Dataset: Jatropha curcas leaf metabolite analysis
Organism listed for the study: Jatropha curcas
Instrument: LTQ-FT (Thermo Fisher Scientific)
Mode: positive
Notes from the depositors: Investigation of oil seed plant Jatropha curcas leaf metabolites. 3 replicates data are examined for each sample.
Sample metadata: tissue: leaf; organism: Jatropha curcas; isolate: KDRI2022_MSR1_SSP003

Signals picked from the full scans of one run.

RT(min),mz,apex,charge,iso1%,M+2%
37.05,208.039,4.9e3,-,-,-
37.05,469.361,3.0e3,-,-,-
37.07,236.184,2.0e4,-,-,-
37.07,304.634,9.0e3,-,-,-
37.07,680.350,7.1e3,-,-,-
37.07,561.851,3.2e3,-,-,-
37.14,821.893,4.3e3,-,-,-
37.17,271.189,1.5e4,-,-,-
37.17,266.233,1.0e4,-,-,-
37.17,269.810,3.9e3,-,-,-
37.17,820.980,3.9e3,-,-,-
37.17,818.413,2.9e3,-,-,-
37.22,891.385,1.5e4,-,-,-
37.22,541.262,5.5e3,-,-,-
37.22,626.279,4.1e3,-,-,-
37.22,359.757,4.0e3,-,-,-
37.25,886.429,1.4e4,-,-,-
37.25,470.357,1.1e4,-,-,-
37.25,625.249,2.7e3,-,-,-
37.29,311.001,5.8e3,-,-,-
37.29,609.304,4.0e3,-,-,-
37.29,469.361,3.0e3,-,-,-
37.32,311.995,1.5e4,-,-,-
37.32,382.029,6.1e3,-,-,-
37.32,305.136,5.6e3,-,-,-
37.32,611.263,3.3e3,-,-,-
37.32,237.187,3.0e3,-,-,-
37.35,553.262,1.2e4,3,86,-
37.35,304.641,1.2e4,-,-,-
37.35,405.208,7.0e3,-,-,-
37.35,415.198,4.5e3,-,-,-
37.35,570.827,4.2e3,-,-,-
37.35,540.604,2.8e3,-,-,-
37.38,311.001,6.0e3,-,-,-
37.38,611.278,3.3e3,-,-,-
37.38,203.096,3.0e3,-,-,-
37.41,235.183,1.4e4,-,-,-
37.41,381.036,9.7e3,-,-,-
37.41,641.271,3.5e3,-,-,-
37.48,208.039,5.0e3,-,-,-
37.51,304.641,1.1e4,-,-,-
37.51,272.191,4.7e3,-,-,-
37.54,539.556,4.0e3,-,-,-
37.54,376.022,3.1e3,-,-,-
37.58,405.208,6.2e3,-,-,-
37.58,229.141,4.4e3,-,-,-
37.60,518.296,8.2e3,-,-,-
37.64,747.342,1.3e4,1,37,-
37.64,812.422,4.6e3,-,-,-
37.64,747.329,4.1e3,-,-,-
37.64,382.157,4.0e3,-,-,-
37.64,272.191,3.9e3,-,-,-
37.64,553.253,2.7e3,-,-,-
37.67,742.387,1.7e4,1,38,-
37.67,829.384,4.2e3,-,-,-
37.67,747.304,3.6e3,-,-,-
37.67,742.350,3.4e3,-,-,-
37.67,742.374,2.9e3,-,-,-
37.70,692.353,1.2e4,-,-,-
37.70,266.233,3.9e3,-,-,-
37.70,614.207,2.7e3,-,-,-
37.73,713.336,2.0e4,-,-,-
37.73,729.368,1.6e4,-,-,-
37.73,708.380,1.2e4,-,-,-
37.73,691.355,1.1e4,-,-,-
37.73,639.310,8.9e3,-,-,-
37.73,477.285,8.3e3,-,-,-
37.73,692.374,7.8e3,-,-,-
37.73,405.459,5.3e3,-,-,-
37.77,724.412,1.5e4,-,-,-
37.77,382.029,6.0e3,-,-,-
37.77,405.447,4.9e3,-,-,-
37.77,613.212,3.9e3,-,-,-
37.87,541.281,9.6e3,-,-,-
37.90,312.998,3.0e3,-,-,-
37.94,235.183,1.6e4,-,-,-
37.94,305.142,8.5e3,-,-,-
37.94,405.208,8.2e3,2,32,-
37.94,405.197,7.0e3,-,-,-
37.94,305.136,6.9e3,-,-,-
37.94,405.459,6.9e3,-,-,-
37.94,469.339,5.7e3,-,-,-
37.94,266.233,4.9e3,-,-,-
37.94,311.001,4.7e3,-,-,-
37.94,611.263,3.1e3,-,-,-
37.94,811.443,3.0e3,-,-,-
37.94,405.465,2.9e3,-,-,-
37.97,309.004,6.9e3,-,-,-
37.97,1139.656,4.8e3,-,-,-
37.97,381.026,3.1e3,-,-,-
38.01,492.339,2.7e3,-,-,-
38.04,271.188,2.1e4,1,21,-
38.04,304.641,1.2e4,-,-,-
38.04,304.634,1.0e4,-,-,-
38.04,405.447,5.6e3,-,-,-
38.04,570.828,5.2e3,-,-,-
38.04,405.697,3.2e3,-,-,-
38.04,540.604,3.0e3,-,-,-
38.04,553.588,2.7e3,-,-,-
38.04,843.409,2.6e3,-,-,-
38.07,307.994,1.8e4,-,-,-
38.07,269.809,3.7e3,-,-,-
38.07,539.602,3.5e3,-,-,-
38.07,237.187,3.5e3,-,-,-
38.17,607.265,2.0e4,-,-,-
38.17,309.994,9.4e3,1,24,-
38.17,304.634,9.0e3,-,-,-
38.17,382.029,5.7e3,-,-,-
38.17,405.449,4.4e3,-,-,-
38.17,843.398,4.3e3,-,-,-
38.17,298.189,4.1e3,-,-,-
38.17,607.241,3.2e3,-,-,-
38.17,612.290,3.1e3,-,-,-
38.17,1140.658,2.6e3,-,-,-
38.23,405.208,7.2e3,-,-,-
38.26,713.302,2.0e4,-,-,-
38.26,365.154,2.0e4,-,-,-
38.26,304.641,1.2e4,-,-,-
38.26,356.668,8.8e3,-,-,-
38.26,405.196,7.5e3,-,-,-
38.26,655.304,6.7e3,-,-,-
38.26,511.291,5.4e3,-,-,-
38.26,843.439,4.5e3,-,-,-
38.26,313.992,3.9e3,-,-,-
38.26,540.928,3.1e3,-,-,-
38.29,673.343,1.9e4,-,-,-
38.29,708.347,1.6e4,1,41,-
38.29,709.372,9.1e3,-,-,-
38.29,356.659,5.5e3,-,-,-
38.29,626.279,4.4e3,-,-,-
38.29,821.361,3.7e3,-,-,-
38.29,705.370,2.9e3,-,-,-
38.32,740.408,1.3e4,-,-,-
38.32,745.363,1.0e4,1,32,-
38.32,493.280,5.7e3,-,-,-
38.32,612.290,4.8e3,-,-,-
38.32,635.297,4.4e3,-,-,-
38.32,740.372,3.3e3,-,-,-
38.32,405.214,3.0e3,-,-,-
38.35,1103.703,6.1e3,-,-,-
38.35,615.299,5.9e3,-,-,-
38.35,359.749,5.5e3,-,-,-
38.35,539.633,3.4e3,-,-,-
38.35,715.369,2.6e3,-,-,-
38.39,513.306,1.0e4,-,-,-
38.39,710.363,8.8e3,-,-,-
38.39,657.348,8.6e3,-,-,-
38.39,715.317,7.2e3,-,-,-
38.39,675.329,6.3e3,-,-,-
38.39,351.214,4.9e3,-,-,-
38.39,610.344,4.8e3,-,-,-
38.39,814.945,3.3e3,-,-,-
38.39,641.271,2.9e3,-,-,-
38.42,311.001,5.8e3,-,-,-
38.42,1119.699,3.4e3,-,-,-
38.45,551.352,3.9e3,-,-,-
38.45,569.272,2.9e3,-,-,-
38.49,564.338,2.0e4,-,-,-
38.49,818.984,7.8e3,1,47,-
38.49,405.196,5.1e3,-,-,-
38.52,304.641,9.4e3,-,-,-
38.52,541.615,3.8e3,-,-,-
38.55,208.039,4.5e3,-,-,-
38.58,359.752,5.7e3,-,-,-
38.58,816.971,3.6e3,-,-,-
38.58,821.893,3.4e3,-,-,-
38.58,1140.655,3.2e3,-,-,-
38.58,378.019,2.8e3,-,-,-
38.62,854.440,6.4e3,-,-,-
38.62,553.930,4.4e3,-,-,-
38.65,405.459,5.2e3,-,-,-
38.69,821.391,4.5e3,-,-,-
38.69,570.827,3.5e3,-,-,-
38.69,614.206,2.8e3,-,-,-
38.72,236.184,2.0e4,-,-,-
38.72,249.206,8.5e3,-,-,-
38.72,815.993,4.8e3,-,-,-
38.72,814.973,3.6e3,-,-,-
38.75,304.634,7.6e3,-,-,-
38.75,812.421,5.4e3,-,-,-
38.75,382.029,5.2e3,-,-,-
38.79,304.641,9.0e3,-,-,-
38.79,405.208,6.2e3,-,-,-
38.79,539.637,3.8e3,-,-,-
38.79,725.367,2.9e3,-,-,-
38.79,635.297,2.9e3,-,-,-
38.79,655.333,2.8e3,-,-,-
38.82,673.344,1.9e4,1,44,-
38.82,726.356,1.8e4,1,29,-
38.82,713.336,1.5e4,-,-,-
38.82,731.311,1.5e4,-,-,-
38.82,671.328,1.3e4,-,-,-
38.82,708.381,9.9e3,-,-,-
38.82,373.151,6.6e3,-,-,-
38.82,691.322,6.3e3,-,-,-
38.82,724.341,5.4e3,-,-,-
38.82,729.317,4.6e3,-,-,-
38.82,208.039,4.6e3,-,-,-
38.82,729.296,4.5e3,-,-,-
38.86,379.039,2.0e4,-,-,-
